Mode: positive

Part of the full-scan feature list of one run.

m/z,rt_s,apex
443.352,823,8.1e0
165.995,824,2.2e1
113.969,824,2.1e1
417.274,824,1.4e1
263.242,824,7.7e0
313.912,824,9.1e0
140.997,825,3.2e1
154.969,825,1.2e1
115.968,826,3.0e1
142.996,827,1.7e1
124.959,827,4.1e0
270.590,827,4.1e0
243.889,828,3.8e1
466.264,828,9.1e0
141.000,828,3.3e1
182.971,828,3.1e1
101.077,828,2.1e1
256.920,828,1.5e1
452.431,829,7.1e0
149.026,829,9.3e0
100.964,829,6.0e0
102.036,829,4.1e0
145.964,830,2.1e1
258.907,830,7.1e0
685.500,830,5.0e0
114.019,830,1.0e1
658.523,830,1.0e1
554.482,830,3.0e0
108.967,830,3.0e0
526.429,831,1.0e1
378.351,831,6.1e0
689.652,831,2.0e0
634.670,831,4.1e0
142.991,832,1.6e1
312.257,832,7.1e0
125.976,832,9.1e0
496.475,832,5.1e0
435.256,832,3.0e0
165.995,833,1.4e1
420.818,833,2.0e0
182.199,833,8.1e0
130.975,833,5.1e0
101.968,834,8.1e0
109.973,834,2.0e0
452.404,834,7.1e0
100.968,834,6.1e0
183.961,834,5.1e0
124.967,834,4.1e0
487.358,835,1.2e1
224.997,835,6.1e0
260.897,835,6.1e0
241.895,835,2.7e1
707.514,835,8.1e0
113.129,835,2.0e0
202.996,836,5.1e0
100.714,836,4.5e0
622.603,836,3.0e0
101.072,837,1.6e1
101.510,837,1.3e1
178.996,837,8.1e0
109.521,837,4.1e0
112.474,837,3.0e0
422.394,837,7.1e0
575.421,838,7.1e0
291.899,838,7.1e0
166.998,838,6.1e0
244.895,839,1.2e1
261.894,839,5.1e0
615.475,839,4.2e0
526.444,839,1.1e1
101.013,839,1.1e1
167.993,840,7.1e0
154.979,840,7.1e0
110.521,840,4.1e0
377.345,840,3.0e0
101.076,840,1.6e1
267.891,840,5.1e0
795.534,841,4.1e0
146.992,841,6.0e0
508.215,842,1.2e1
509.187,842,6.1e0
223.996,843,2.6e1
112.520,843,3.4e1
241.889,843,2.3e1
614.488,843,1.5e1
140.963,843,8.1e0
128.954,843,6.3e0
285.924,843,5.1e0
273.161,844,4.1e0
158.967,844,2.0e1
101.971,844,6.5e0
293.888,844,4.1e0
215.899,845,6.1e0
100.017,845,1.5e1
313.912,845,9.1e0
377.339,845,7.1e0
144.991,846,2.0e1
526.451,846,1.4e1
145.961,846,2.8e1
284.921,846,2.6e1
